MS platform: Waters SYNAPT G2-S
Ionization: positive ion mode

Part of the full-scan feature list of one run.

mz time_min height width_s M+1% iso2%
233.153 3.56 7.3e2 8 - -
399.141 3.56 5.6e2 7 - -
219.101 3.56 4.9e2 7 - -
485.179 3.56 4.9e2 7 - -
271.060 3.58 8.5e3 5 17 -
133.102 3.58 5.5e3 5 12 -
193.159 3.58 4.5e3 4 - -
211.169 3.58 4.4e3 4 - -
278.136 3.58 3.7e3 5 - -
425.152 3.58 3.6e3 4 13 -
369.190 3.58 2.9e3 5 - -
119.086 3.58 2.8e3 4 - -
387.201 3.58 2.4e3 4 20 -
541.094 3.58 2.4e3 4 27 -
105.070 3.58 8.8e2 7 - -
233.150 3.58 8.1e2 7 - -
440.112 3.58 6.8e2 4 - -
181.123 3.58 6.7e2 9 - -
269.136 3.58 4.5e2 10 - -
359.149 3.58 4.2e2 9 - -
233.119 3.58 4.0e2 24 - -
309.130 3.58 3.8e2 11 - -
153.092 3.60 2.3e3 4 - -
369.115 3.60 1.9e3 4 - -
344.197 3.60 1.1e3 4 - -
301.162 3.60 7.4e2 6 - -
223.094 3.60 7.3e2 3 - -
125.096 3.60 6.5e2 4 - -
179.107 3.61 1.6e3 6 13 -
254.139 3.61 1.5e3 4 - -
308.147 3.61 1.3e3 4 - -
294.131 3.61 1.3e3 7 - -
272.150 3.61 1.0e3 5 - -
268.154 3.61 7.4e2 6 - -
264.124 3.61 5.3e2 8 - -
281.136 3.61 4.3e2 8 - -
207.066 3.63 8.2e2 7 - -
385.182 3.65 1.8e3 4 29 -
165.055 3.65 9.5e2 5 - -
345.153 3.65 5.6e2 4 - -
194.118 3.65 5.2e2 8 - -
337.158 3.65 4.7e2 4 - -
225.149 3.65 3.9e2 6 - -
372.237 3.67 2.3e3 5 - -
513.139 3.68 8.6e2 4 - -
207.102 3.68 7.3e2 11 - -
295.189 3.68 6.8e2 6 - -
193.159 3.68 6.3e2 3 - -
163.075 3.68 6.2e2 6 - -
214.144 3.68 5.5e2 4 - -
459.220 3.70 6.8e2 4 - -
221.117 3.70 6.1e2 7 - -
159.957 3.70 5.8e2 7 - -
281.149 3.72 8.2e3 5 - -
249.146 3.72 5.7e3 4 - -
239.139 3.72 3.2e3 4 16 -
134.097 3.72 2.3e3 4 - -
176.107 3.72 1.9e3 4 17 -
221.129 3.72 1.0e3 4 - -
265.141 3.72 7.6e2 9 - -
524.253 3.72 5.8e2 3 - -
308.119 3.73 4.1e3 5 - -
319.105 3.73 2.0e3 5 - -
267.121 3.73 1.9e3 6 - -
195.100 3.73 1.9e3 6 - -
148.113 3.73 1.6e3 4 - -
254.160 3.73 1.6e3 7 - -
263.139 3.73 9.8e2 8 - -
173.132 3.73 9.6e2 6 - -
309.110 3.73 8.6e2 5 - -
322.123 3.73 7.2e2 4 - -
309.168 3.73 5.4e2 8 - -
383.112 3.73 5.3e2 4 - -
267.142 3.73 5.0e2 7 - -
299.055 3.75 8.6e3 6 17 -
135.117 3.75 8.1e3 5 - -
293.136 3.75 7.5e3 5 20 -
149.133 3.75 7.4e3 5 8 -
153.128 3.75 6.9e3 5 - -
206.154 3.75 6.2e3 5 - -
195.138 3.75 5.0e3 5 - -
495.237 3.75 4.2e3 5 - -
118.050 3.75 4.1e3 5 - -
133.102 3.75 3.0e3 5 - -
235.133 3.75 2.8e3 5 - -
372.237 3.75 2.2e3 5 21 -
323.182 3.75 2.0e3 6 - -
159.117 3.75 1.8e3 5 - -
151.112 3.75 1.8e3 5 - -
224.165 3.75 1.7e3 5 - -
466.171 3.75 1.5e3 5 - -
182.082 3.75 1.4e3 5 - -
297.168 3.75 1.3e3 6 - -
314.134 3.75 1.3e3 6 - -
107.086 3.75 1.2e3 5 - -
181.086 3.75 1.1e3 7 - -
253.143 3.75 1.1e3 9 - -
278.136 3.75 1.0e3 9 - -
368.148 3.75 1.0e3 5 36 -
309.128 3.75 9.7e2 5 - -
217.122 3.75 9.2e2 6 - -
207.139 3.75 6.9e2 7 - -
131.086 3.75 6.7e2 7 - -
118.066 3.75 6.1e2 6 - -
121.101 3.75 5.9e2 9 - -
107.049 3.75 5.2e2 5 - -
113.987 3.75 4.9e2 6 - -
117.070 3.75 3.8e2 7 - -
210.110 3.77 4.5e3 5 - -
399.206 3.77 2.9e3 4 - -
273.111 3.77 2.2e3 5 - -
226.075 3.77 2.2e3 5 - -
291.120 3.77 1.4e3 5 - -
232.092 3.77 1.3e3 5 - -
286.108 3.77 1.2e3 6 - -
147.080 3.77 4.9e2 9 - -
398.182 3.77 4.7e2 6 - -
306.133 3.77 4.5e2 10 - -
113.097 3.77 4.4e2 8 - -
277.144 3.77 3.8e2 13 - -
209.117 3.80 2.3e3 5 - -
411.161 3.80 1.5e3 5 - -
357.188 3.80 1.5e3 5 - -
191.143 3.80 7.2e2 12 - -
407.168 3.80 5.0e2 6 - -
319.151 3.80 4.3e2 9 - -
209.153 3.80 3.9e2 7 - -
507.112 3.81 7.0e3 5 22 -
331.081 3.81 2.1e3 5 - -
253.154 3.81 9.6e2 3 - -
529.093 3.81 4.8e2 5 - -
238.144 3.83 9.7e2 6 - -
156.066 3.83 8.3e2 7 - -
163.112 3.83 6.8e2 9 - -
419.171 3.83 6.4e2 9 - -
125.096 3.85 6.1e3 4 9 -
220.137 3.85 2.6e3 5 - -
143.107 3.85 1.7e3 4 - -
326.200 3.85 4.8e2 4 - -
377.002 3.85 4.3e2 10 - -
215.144 3.85 4.1e2 6 - -
167.071 3.87 6.3e3 4 8 -
121.065 3.87 4.6e3 4 10 -
249.074 3.87 4.3e3 4 - -
291.156 3.87 3.1e3 5 - -
249.147 3.87 2.0e3 4 - -
251.164 3.87 2.0e3 5 - -
265.038 3.87 1.2e3 4 - -
233.154 3.87 9.4e2 5 - -
477.103 3.87 8.2e2 5 - -
237.111 3.87 4.8e2 12 - -
247.133 3.88 3.2e3 6 - -
265.143 3.88 2.8e3 4 - -
293.136 3.88 1.9e3 4 - -
219.138 3.88 1.4e3 4 - -
266.141 3.88 1.3e3 6 - -
357.089 3.88 1.2e3 8 - -
229.123 3.88 7.5e2 7 - -
197.117 3.88 5.8e2 5 - -
201.128 3.88 5.2e2 5 - -
165.091 3.88 4.3e2 5 - -
357.213 3.88 3.8e2 8 - -
263.128 3.90 1.7e3 4 - -
217.123 3.90 9.5e2 5 - -
245.117 3.90 9.0e2 3 - -
458.173 3.90 4.3e2 6 - -
538.230 3.90 3.8e2 8 - -
516.248 3.92 1.9e3 7 20 -
376.270 3.92 1.6e3 5 - -
582.216 3.92 1.1e3 5 - -
139.076 3.92 7.8e2 5 - -
370.222 3.92 5.6e2 5 - -
177.165 3.92 5.0e2 5 - -
171.149 3.92 4.6e2 29 - -
385.149 3.92 4.5e2 6 - -
139.039 3.92 4.3e2 12 - -
323.184 3.92 4.1e2 4 - -
416.265 3.93 9.6e2 4 - -
253.154 3.93 6.8e2 4 - -
398.255 3.93 4.1e2 4 - -
344.243 3.95 9.8e2 5 - -
395.165 3.95 9.8e2 5 - -
103.009 3.95 5.6e2 16 - -
191.143 3.95 5.5e2 5 - -
130.009 3.97 5.8e2 13 - -
485.120 3.97 4.2e2 4 - -
286.106 3.97 3.8e2 4 - -
249.147 3.99 2.8e3 4 - -
137.060 3.99 7.4e2 4 - -
155.070 3.99 4.1e2 4 - -
288.071 4.00 9.3e2 4 - -
371.168 4.00 6.3e2 5 - -
385.182 4.00 4.8e2 5 - -
164.107 4.02 2.4e3 5 - -
328.121 4.02 7.0e2 5 - -
285.154 4.02 3.8e2 6 - -
413.151 4.04 9.9e2 8 - -
301.073 4.04 6.6e2 8 - -
477.103 4.04 6.1e2 6 - -
303.159 4.04 4.6e2 6 - -
